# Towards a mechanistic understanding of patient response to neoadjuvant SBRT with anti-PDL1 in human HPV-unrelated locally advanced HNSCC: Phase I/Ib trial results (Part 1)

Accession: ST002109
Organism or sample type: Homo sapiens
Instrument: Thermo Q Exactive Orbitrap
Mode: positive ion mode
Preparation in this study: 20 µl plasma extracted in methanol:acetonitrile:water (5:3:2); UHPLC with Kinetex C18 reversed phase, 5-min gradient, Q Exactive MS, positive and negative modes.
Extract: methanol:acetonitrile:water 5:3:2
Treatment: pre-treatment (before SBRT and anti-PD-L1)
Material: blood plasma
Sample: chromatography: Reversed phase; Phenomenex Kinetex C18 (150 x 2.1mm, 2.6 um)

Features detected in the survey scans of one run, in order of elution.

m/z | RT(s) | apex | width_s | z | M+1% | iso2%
511.358 | 232 | 5.5e4 | 4 | - | - | -
373.016 | 232 | 5.2e4 | 5 | - | - | -
127.972 | 232 | 5.2e4 | 3 | - | - | -
130.159 | 232 | 4.8e4 | 2 | - | - | -
324.002 | 232 | 4.4e4 | 3 | - | - | -
98.985 | 232 | 2.7e5 | 23 | - | - | -
80.050 | 232 | 2.3e5 | 16 | - | - | -
150.996 | 232 | 1.8e5 | 15 | - | - | -
82.066 | 232 | 1.3e5 | 16 | - | - | -
196.993 | 232 | 1.2e5 | 15 | - | - | -
83.081 | 232 | 1.1e5 | 7 | - | - | -
370.023 | 232 | 7.9e4 | 8 | - | - | -
502.292 | 232 | 5.6e4 | 4 | - | - | -
157.134 | 232 | 3.3e4 | 3 | - | - | -
123.045 | 233 | 7.0e4 | 3 | - | - | -
129.102 | 233 | 3.3e4 | 2 | - | - | -
141.983 | 233 | 9.7e4 | 10 | - | - | -
508.376 | 233 | 8.9e4 | 8 | - | - | -
113.017 | 233 | 7.1e4 | 7 | - | - | -
143.011 | 233 | 4.3e4 | 3 | - | - | -
182.526 | 233 | 9.9e4 | 5 | - | - | -
369.025 | 233 | 7.7e4 | 10 | - | - | -
131.024 | 233 | 7.6e4 | 6 | - | - | -
393.002 | 233 | 6.0e4 | 3 | - | - | -
518.094 | 233 | 5.9e4 | 7 | - | - | -
480.344 | 233 | 5.4e4 | 5 | - | - | -
213.983 | 233 | 5.0e4 | 4 | - | - | -
154.050 | 233 | 4.9e4 | 8 | - | - | -
494.324 | 234 | 1.5e5 | 7 | - | - | -
110.522 | 234 | 1.1e5 | 7 | - | - | -
657.226 | 234 | 8.1e4 | 12 | - | - | -
147.113 | 234 | 7.7e4 | 14 | - | - | -
161.015 | 234 | 6.4e4 | 4 | - | - | -
87.092 | 234 | 3.7e4 | 4 | - | - | -
137.071 | 234 | 3.4e4 | 2 | - | - | -
102.067 | 234 | 2.8e5 | 18 | - | - | -
371.327 | 234 | 1.1e5 | 7 | - | - | -
212.986 | 234 | 8.4e4 | 11 | - | - | -
133.097 | 234 | 4.9e4 | 6 | - | - | -
321.022 | 234 | 1.9e5 | 3 | - | - | -
332.038 | 234 | 1.0e5 | 3 | - | - | -
362.049 | 234 | 9.5e4 | 5 | - | - | -
240.180 | 234 | 8.8e4 | 5 | - | - | -
378.240 | 234 | 7.5e4 | 5 | - | - | -
339.038 | 234 | 5.7e4 | 5 | - | - | -
300.049 | 234 | 4.5e4 | 4 | - | - | -
103.039 | 234 | 4.5e4 | 7 | - | - | -
179.091 | 235 | 1.5e5 | 15 | - | - | -
199.069 | 235 | 1.3e5 | 8 | - | - | -
83.082 | 235 | 9.5e4 | 3 | - | - | -
293.007 | 235 | 6.7e4 | 6 | - | - | -
185.023 | 235 | 5.2e4 | 8 | - | - | -
224.128 | 235 | 4.7e4 | 3 | - | - | -
139.086 | 235 | 4.7e4 | 5 | - | - | -
493.135 | 235 | 4.4e4 | 2 | - | - | -
290.308 | 235 | 2.1e5 | 3 | - | - | -
372.022 | 235 | 9.0e4 | 8 | - | - | -
100.051 | 235 | 9.0e4 | 22 | - | - | -
150.528 | 235 | 7.7e4 | 7 | - | - | -
194.117 | 235 | 5.3e4 | 14 | - | - | -
295.927 | 235 | 2.0e5 | 4 | - | - | -
350.015 | 235 | 1.4e5 | 10 | - | - | -
340.020 | 235 | 1.0e5 | 15 | - | - | -
299.257 | 235 | 9.1e4 | 8 | - | - | -
323.019 | 235 | 8.9e4 | 6 | - | - | -
192.062 | 235 | 6.8e4 | 9 | - | - | -
217.105 | 235 | 6.7e4 | 12 | - | - | -
310.022 | 235 | 5.8e4 | 7 | - | - | -
658.223 | 235 | 5.5e4 | 9 | - | - | -
538.163 | 235 | 5.2e4 | 3 | - | - | -
157.134 | 235 | 3.3e4 | 5 | - | - | -
172.523 | 236 | 8.3e4 | 5 | - | - | -
94.546 | 236 | 2.4e5 | 10 | - | - | -
184.097 | 236 | 4.5e4 | 4 | - | - | -
85.040 | 236 | 4.3e4 | 3 | - | - | -
105.111 | 236 | 4.2e4 | 2 | - | - | -
79.042 | 236 | 4.2e4 | 3 | - | - | -
175.511 | 236 | 2.1e5 | 10 | - | - | -
178.084 | 236 | 1.7e5 | 10 | - | - | -
94.547 | 236 | 1.6e5 | 8 | - | - | -
291.012 | 236 | 1.5e5 | 5 | - | - | -
83.041 | 236 | 9.5e4 | 7 | - | - | -
204.087 | 236 | 5.9e4 | 7 | - | - | -
156.102 | 236 | 5.7e4 | 5 | - | - | -
186.131 | 236 | 5.2e4 | 5 | - | - | -
356.010 | 236 | 5.1e4 | 6 | - | - | -
115.087 | 236 | 4.9e4 | 10 | - | - | -
521.136 | 236 | 4.8e4 | 3 | - | - | -
322.077 | 236 | 4.6e4 | 7 | - | - | -
121.040 | 236 | 4.5e4 | 4 | - | - | -
133.993 | 237 | 8.0e4 | 15 | - | - | -
179.991 | 237 | 4.6e4 | 4 | - | - | -
158.117 | 237 | 4.6e4 | 8 | - | - | -
167.081 | 237 | 3.6e4 | 5 | - | - | -
118.065 | 237 | 7.0e4 | 29 | - | - | -
82.015 | 237 | 5.9e4 | 13 | - | - | -
102.075 | 237 | 5.0e4 | 5 | - | - | -
125.096 | 237 | 3.9e4 | 3 | - | - | -
609.145 | 237 | 1.9e5 | 12 | - | - | -
154.967 | 237 | 1.5e5 | 17 | - | - | -
656.225 | 237 | 1.3e5 | 17 | - | - | -
629.104 | 237 | 8.7e4 | 11 | - | - | -
125.964 | 237 | 6.3e4 | 18 | - | - | -
141.959 | 237 | 5.8e4 | 6 | - | - | -
173.078 | 237 | 5.1e4 | 4 | - | - | -
332.206 | 237 | 4.7e4 | 4 | - | - | -
91.028 | 237 | 4.6e4 | 2 | - | - | -
123.081 | 237 | 4.4e4 | 2 | - | - | -
145.061 | 237 | 3.8e4 | 4 | - | - | -
86.061 | 238 | 2.1e5 | 14 | - | - | -
127.050 | 238 | 1.0e5 | 17 | - | - | -
84.067 | 238 | 8.3e4 | 7 | - | - | -
326.937 | 238 | 6.4e4 | 3 | - | - | -
175.071 | 238 | 6.0e4 | 15 | - | - | -
195.020 | 238 | 1.3e5 | 10 | - | - | -
164.070 | 238 | 4.4e4 | 4 | - | - | -
200.128 | 238 | 4.2e4 | 4 | - | - | -
112.040 | 238 | 5.7e4 | 7 | - | - | -
157.537 | 238 | 4.7e4 | 3 | - | - | -
181.072 | 238 | 3.9e4 | 7 | - | - | -
108.962 | 239 | 5.3e4 | 5 | - | - | -
110.072 | 239 | 3.2e4 | 2 | - | - | -
292.955 | 239 | 6.3e4 | 3 | - | - | -
205.118 | 239 | 4.5e4 | 2 | - | - | -
89.009 | 239 | 2.6e5 | 9 | - | - | -
98.014 | 239 | 2.4e5 | 5 | - | - | -
293.234 | 239 | 1.3e5 | 5 | - | - | -
171.076 | 239 | 9.0e4 | 14 | - | - | -
388.019 | 239 | 7.0e4 | 9 | - | - | -
127.972 | 239 | 5.8e4 | 6 | - | - | -
112.087 | 239 | 5.1e4 | 11 | - | - | -
687.016 | 239 | 4.7e4 | 3 | - | - | -
153.091 | 239 | 3.2e4 | 5 | - | - | -
112.967 | 240 | 2.6e5 | 6 | - | - | -
634.105 | 240 | 2.2e5 | 11 | 1 | 35 | -
110.023 | 240 | 2.0e5 | 9 | - | - | -
166.004 | 240 | 1.1e5 | 5 | - | - | -
131.053 | 240 | 1.0e5 | 12 | - | - | -
379.793 | 240 | 9.0e4 | 15 | - | - | -
171.959 | 240 | 8.8e4 | 10 | - | - | -
110.522 | 240 | 8.6e4 | 2 | - | - | -
169.002 | 240 | 7.3e4 | 11 | - | - | -
83.040 | 240 | 7.0e4 | 8 | - | - | -
249.108 | 240 | 6.9e4 | 18 | - | - | -
195.027 | 240 | 6.0e4 | 4 | - | - | -
133.097 | 240 | 5.8e4 | 2 | - | - | -
188.068 | 240 | 5.4e4 | 4 | - | - | -
470.988 | 240 | 5.3e4 | 2 | - | - | -
509.189 | 240 | 5.2e4 | 2 | - | - | -
116.082 | 240 | 5.1e4 | 8 | - | - | -
155.081 | 240 | 4.8e4 | 9 | - | - | -
156.077 | 240 | 4.7e4 | 3 | - | - | -
756.172 | 240 | 4.7e4 | 2 | - | - | -
244.013 | 240 | 6.4e4 | 7 | - | - | -
167.081 | 240 | 4.2e4 | 3 | - | - | -
160.097 | 240 | 5.1e4 | 10 | - | - | -
290.304 | 241 | 2.2e5 | 2 | - | - | -
295.931 | 241 | 2.2e5 | 2 | - | - | -
295.921 | 241 | 1.7e5 | 3 | - | - | -
290.313 | 241 | 1.7e5 | 3 | - | - | -
203.102 | 241 | 5.5e4 | 4 | - | - | -
125.096 | 241 | 3.7e4 | 2 | - | - | -
295.934 | 241 | 1.7e5 | 2 | - | - | -
354.012 | 241 | 1.3e5 | 12 | - | - | -
285.040 | 241 | 1.2e5 | 7 | - | - | -
158.117 | 241 | 8.0e4 | 2 | - | - | -
227.200 | 241 | 6.2e4 | 8 | - | - | -
181.072 | 241 | 5.2e4 | 1 | - | - | -
241.074 | 241 | 4.3e4 | 2 | - | - | -
195.138 | 241 | 3.8e4 | 5 | - | - | -
71.061 | 241 | 3.7e4 | 5 | - | - | -
191.102 | 242 | 2.8e5 | 20 | - | - | -
292.961 | 242 | 1.6e5 | 10 | - | - | -
469.177 | 242 | 1.1e5 | 5 | - | - | -
323.980 | 242 | 7.9e4 | 10 | - | - | -
180.065 | 242 | 4.7e4 | 5 | - | - | -
133.086 | 242 | 4.3e4 | 4 | - | - | -
521.117 | 242 | 4.2e4 | 2 | - | - | -
481.156 | 242 | 3.9e4 | 3 | - | - | -
175.514 | 242 | 1.5e5 | 2 | - | - | -
196.523 | 242 | 1.5e5 | 6 | - | - | -
293.230 | 242 | 1.3e5 | 5 | - | - | -
132.068 | 242 | 9.6e4 | 16 | - | - | -
177.009 | 242 | 7.6e4 | 5 | - | - | -
307.113 | 242 | 7.5e4 | 5 | - | - | -
176.511 | 242 | 7.1e4 | 4 | - | - | -
159.036 | 242 | 6.6e4 | 7 | - | - | -
157.061 | 242 | 5.4e4 | 4 | - | - | -
94.066 | 242 | 5.3e4 | 20 | - | - | -
142.967 | 242 | 5.3e4 | 9 | - | - | -
333.050 | 242 | 5.2e4 | 5 | - | - | -
169.997 | 242 | 5.1e4 | 5 | - | - | -
224.128 | 242 | 4.3e4 | 3 | - | - | -
99.081 | 242 | 4.3e4 | 5 | - | - | -
297.243 | 242 | 4.0e4 | 1 | - | - | -
184.096 | 242 | 4.0e4 | 3 | - | - | -
85.048 | 242 | 3.8e4 | 3 | - | - | -
101.048 | 242 | 3.6e4 | 2 | - | - | -
129.102 | 242 | 3.0e4 | 2 | - | - | -
537.148 | 242 | 6.8e4 | 8 | - | - | -
704.211 | 242 | 5.1e4 | 7 | - | - | -
146.060 | 242 | 4.0e4 | 3 | - | - | -
83.040 | 243 | 6.0e4 | 10 | - | - | -
155.070 | 243 | 4.3e4 | 8 | - | - | -
128.062 | 243 | 3.5e4 | 6 | - | - | -
264.180 | 243 | 3.3e4 | 2 | - | - | -
139.112 | 243 | 4.7e4 | 9 | - | - | -
330.033 | 244 | 9.8e4 | 8 | - | - | -
112.040 | 244 | 7.6e4 | 9 | - | - | -
383.965 | 244 | 6.0e4 | 15 | - | - | -
365.996 | 244 | 5.7e4 | 5 | - | - | -
99.092 | 244 | 3.7e4 | 4 | - | - | -
182.092 | 244 | 3.4e4 | 3 | - | - | -
178.550 | 244 | 1.5e5 | 6 | - | - | -
872.184 | 244 | 1.4e5 | 12 | - | - | -
146.045 | 244 | 1.2e5 | 11 | - | - | -
581.097 | 244 | 9.9e4 | 9 | - | - | -
611.184 | 244 | 8.1e4 | 5 | - | - | -
527.182 | 244 | 8.0e4 | 6 | - | - | -
470.988 | 244 | 4.8e4 | 9 | - | - | -
633.004 | 244 | 4.6e4 | 2 | - | - | -
662.056 | 244 | 4.5e4 | 8 | - | - | -
127.112 | 244 | 4.5e4 | 3 | - | - | -
154.050 | 244 | 3.9e4 | 4 | - | - | -
236.149 | 244 | 3.9e4 | 2 | - | - | -
157.097 | 244 | 3.2e4 | 2 | - | - | -
190.090 | 244 | 1.9e5 | 30 | - | - | -
538.164 | 244 | 7.7e4 | 4 | - | - | -
299.055 | 244 | 7.7e4 | 11 | - | - | -
479.046 | 244 | 6.4e4 | 8 | - | - | -
332.206 | 244 | 6.3e4 | 14 | - | - | -
196.017 | 245 | 6.2e4 | 4 | - | - | -
124.040 | 245 | 2.2e5 | 2 | - | - | -
338.526 | 245 | 6.4e4 | 5 | - | - | -
521.136 | 245 | 4.6e4 | 4 | - | - | -
667.174 | 245 | 4.3e4 | 4 | - | - | -
111.520 | 245 | 4.2e4 | 3 | - | - | -
640.104 | 245 | 2.7e5 | 9 | - | - | -
692.014 | 245 | 1.6e5 | 5 | - | - | -
363.035 | 245 | 1.5e5 | 12 | - | - | -
676.046 | 245 | 1.3e5 | 7 | - | - | -
523.092 | 245 | 1.2e5 | 4 | - | - | -
932.193 | 245 | 1.0e5 | 8 | 1 | 50 | -
300.024 | 245 | 9.2e4 | 12 | - | - | -
642.109 | 245 | 8.3e4 | 7 | - | - | -
343.046 | 245 | 8.2e4 | 15 | - | - | -
586.191 | 245 | 8.0e4 | 5 | - | - | -
952.169 | 245 | 7.5e4 | 14 | - | - | -
488.998 | 245 | 6.6e4 | 10 | - | - | -
85.068 | 245 | 6.1e4 | 7 | - | - | -
200.092 | 245 | 4.5e4 | 2 | - | - | -
157.086 | 245 | 4.5e4 | 2 | - | - | -
124.039 | 246 | 2.6e5 | 17 | - | - | -
190.071 | 246 | 1.7e5 | 25 | - | - | -
814.178 | 246 | 1.6e5 | 7 | 1 | 45 | -
236.090 | 246 | 1.4e5 | 21 | - | - | -
133.069 | 246 | 1.1e5 | 16 | - | - | -
110.522 | 246 | 9.8e4 | 4 | - | - | -
174.514 | 246 | 7.8e4 | 4 | - | - | -
661.083 | 246 | 6.0e4 | 14 | - | - | -
925.094 | 246 | 6.0e4 | 4 | - | - | -
85.040 | 246 | 5.3e4 | 10 | - | - | -
164.070 | 246 | 4.3e4 | 4 | - | - | -
150.077 | 246 | 4.2e4 | 3 | - | - | -
81.034 | 246 | 2.9e4 | 3 | - | - | -
674.076 | 246 | 2.2e5 | 9 | 1 | 31 | 37
159.036 | 246 | 5.2e4 | 5 | - | - | -
181.528 | 246 | 4.6e4 | 4 | - | - | -
258.029 | 246 | 8.4e4 | 7 | - | - | -
387.035 | 246 | 8.3e4 | 11 | - | - | -
689.015 | 246 | 7.5e4 | 6 | - | - | -
464.083 | 246 | 7.5e4 | 5 | - | - | -
332.048 | 246 | 5.7e4 | 10 | - | - | -
693.016 | 246 | 5.1e4 | 4 | - | - | -
357.066 | 246 | 4.7e4 | 2 | - | - | -
162.076 | 246 | 4.2e4 | 2 | - | - | -
403.967 | 246 | 4.2e4 | 5 | - | - | -
636.104 | 247 | 2.8e5 | 12 | 1 | 30 | -
88.040 | 247 | 2.6e5 | 2 | - | - | -
237.096 | 247 | 2.1e5 | 19 | - | - | -
660.082 | 247 | 2.0e5 | 5 | - | - | -
143.039 | 247 | 1.9e5 | 5 | - | - | -
537.165 | 247 | 1.3e5 | 5 | - | - | -
372.070 | 247 | 1.2e5 | 2 | - | - | -
694.018 | 247 | 1.2e5 | 7 | - | - | -
145.097 | 247 | 7.3e4 | 12 | - | - | -
102.533 | 247 | 6.8e4 | 7 | - | - | -
928.192 | 247 | 6.6e4 | 6 | - | - | -
443.985 | 247 | 6.5e4 | 4 | - | - | -
379.990 | 247 | 6.5e4 | 3 | - | - | -
696.014 | 247 | 6.1e4 | 5 | - | - | -
873.186 | 247 | 6.1e4 | 15 | - | - | -
146.117 | 247 | 6.0e4 | 16 | - | - | -
268.979 | 247 | 5.3e4 | 4 | - | - | -
756.172 | 247 | 5.3e4 | 4 | - | - | -
712.992 | 247 | 5.1e4 | 3 | - | - | -
706.041 | 247 | 5.0e4 | 2 | - | - | -
99.092 | 247 | 4.5e4 | 6 | - | - | -
101.048 | 247 | 4.3e4 | 4 | - | - | -
130.123 | 247 | 4.2e4 | 11 | - | - | -
168.016 | 247 | 3.9e4 | 1 | - | - | -
169.122 | 247 | 3.8e4 | 4 | - | - | -
151.075 | 247 | 4.8e4 | 3 | - | - | -
171.101 | 247 | 3.8e4 | 5 | - | - | -
264.089 | 248 | 5.9e4 | 12 | - | - | -
119.014 | 248 | 5.2e4 | 3 | - | - | -
110.522 | 248 | 1.1e5 | 3 | - | - | -
236.149 | 248 | 4.3e4 | 2 | - | - | -
196.126 | 248 | 4.2e4 | 2 | - | - | -
70.041 | 248 | 3.5e4 | 2 | - | - | -
88.040 | 249 | 2.0e5 | 2 | - | - | -
292.959 | 249 | 1.2e5 | 11 | - | - | -
149.071 | 249 | 7.3e4 | 31 | - | - | -
138.091 | 249 | 4.5e4 | 3 | - | - | -
171.138 | 249 | 4.5e4 | 6 | - | - | -
175.533 | 249 | 3.9e4 | 8 | - | - | -
150.055 | 249 | 3.4e4 | 3 | - | - | -
128.107 | 249 | 1.3e5 | 9 | - | - | -
248.095 | 249 | 9.2e4 | 22 | - | - | -
82.023 | 249 | 5.8e4 | 3 | - | - | -
224.988 | 249 | 5.7e4 | 7 | - | - | -
168.102 | 249 | 4.0e4 | 14 | - | - | -
176.512 | 249 | 3.7e4 | 4 | - | - | -
128.062 | 249 | 2.7e4 | 2 | - | - | -
158.003 | 249 | 1.5e5 | 4 | - | - | -
324.002 | 249 | 8.5e4 | 9 | - | - | -
111.520 | 249 | 4.0e4 | 5 | - | - | -
174.514 | 249 | 3.8e4 | 4 | - | - | -
150.077 | 249 | 3.7e4 | 3 | - | - | -
181.122 | 249 | 3.2e4 | 4 | - | - | -
75.101 | 250 | 4.6e4 | 3 | - | - | -
658.223 | 250 | 4.4e4 | 25 | - | - | -
164.070 | 250 | 4.3e4 | 31 | - | - | -
171.034 | 250 | 1.0e5 | 24 | - | - | -
175.514 | 250 | 6.0e4 | 6 | - | - | -
585.187 | 250 | 2.7e5 | 20 | - | - | -
536.165 | 250 | 2.4e5 | 22 | - | - | -
623.135 | 250 | 1.6e5 | 21 | - | - | -
643.103 | 250 | 1.1e5 | 5 | - | - | -
584.204 | 250 | 9.4e4 | 4 | - | - | -
142.123 | 250 | 7.9e4 | 21 | - | - | -
877.276 | 250 | 7.5e4 | 4 | - | - | -
194.081 | 250 | 5.5e4 | 7 | - | - | -
333.050 | 250 | 5.4e4 | 23 | - | - | -
152.995 | 250 | 5.4e4 | 18 | - | - | -
538.145 | 250 | 4.8e4 | 21 | - | - | -
357.066 | 250 | 4.8e4 | 4 | - | - | -
200.128 | 250 | 4.8e4 | 36 | - | - | -
205.086 | 250 | 4.7e4 | 2 | - | - | -
224.128 | 250 | 4.5e4 | 4 | - | - | -
521.136 | 250 | 4.2e4 | 9 | - | - | -
256.263 | 250 | 3.9e4 | 6 | - | - | -
539.145 | 250 | 3.6e4 | 3 | - | - | -
685.201 | 250 | 3.0e4 | 3 | - | - | -
322.076 | 250 | 3.0e4 | 3 | - | - | -
369.351 | 251 | 1.0e5 | 6 | - | - | -
241.216 | 251 | 5.1e4 | 8 | - | - | -
98.014 | 251 | 4.7e4 | 8 | - | - | -
158.986 | 251 | 4.4e4 | 13 | - | - | -
323.019 | 251 | 4.2e4 | 5 | - | - | -
213.185 | 251 | 4.1e4 | 12 | - | - | -
607.169 | 251 | 3.9e4 | 2 | - | - | -
297.243 | 251 | 3.4e4 | 4 | - | - | -
200.092 | 251 | 2.9e4 | 3 | - | - | -
109.023 | 251 | 8.7e4 | 10 | - | - | -
104.031 | 251 | 8.2e4 | 1 | - | - | -
102.533 | 251 | 4.7e4 | 4 | - | - | -
667.174 | 251 | 3.7e4 | 9 | - | - | -
290.304 | 251 | 2.5e5 | 3 | - | - | -
295.931 | 251 | 2.4e5 | 3 | - | - | -
199.029 | 251 | 9.3e4 | 25 | - | - | -
443.986 | 251 | 5.1e4 | 4 | - | - | -
119.014 | 251 | 4.9e4 | 5 | - | - | -
391.109 | 251 | 4.8e4 | 8 | - | - | -
83.039 | 251 | 4.4e4 | 8 | - | - | -
203.102 | 251 | 4.3e4 | 31 | - | - | -
675.079 | 251 | 4.1e4 | 5 | - | - | -
144.138 | 251 | 4.0e4 | 4 | - | - | -
154.050 | 251 | 3.9e4 | 11 | - | - | -
140.034 | 251 | 3.7e4 | 5 | - | - | -
84.960 | 251 | 3.7e4 | 4 | - | - | -
115.059 | 251 | 3.6e4 | 2 | - | - | -
148.097 | 251 | 3.2e4 | 2 | - | - | -
290.309 | 252 | 2.4e5 | 2 | - | - | -
110.522 | 252 | 9.2e4 | 2 | - | - | -
127.075 | 252 | 5.4e4 | 18 | - | - | -
155.070 | 252 | 4.4e4 | 7 | - | - | -
263.086 | 252 | 1.2e5 | 15 | - | - | -
181.072 | 252 | 4.4e4 | 16 | - | - | -
388.019 | 252 | 4.3e4 | 7 | - | - | -
99.081 | 252 | 4.0e4 | 8 | - | - | -
158.538 | 252 | 3.5e4 | 2 | - | - | -
368.994 | 253 | 5.6e4 | 3 | - | - | -
157.086 | 253 | 4.4e4 | 3 | - | - | -
297.107 | 253 | 3.8e4 | 5 | - | - | -
613.112 | 253 | 3.3e4 | 3 | - | - | -
88.040 | 253 | 1.8e5 | 5 | - | - | -
140.070 | 253 | 1.0e5 | 9 | - | - | -
150.091 | 253 | 3.8e4 | 8 | - | - | -
128.082 | 253 | 3.7e4 | 9 | - | - | -
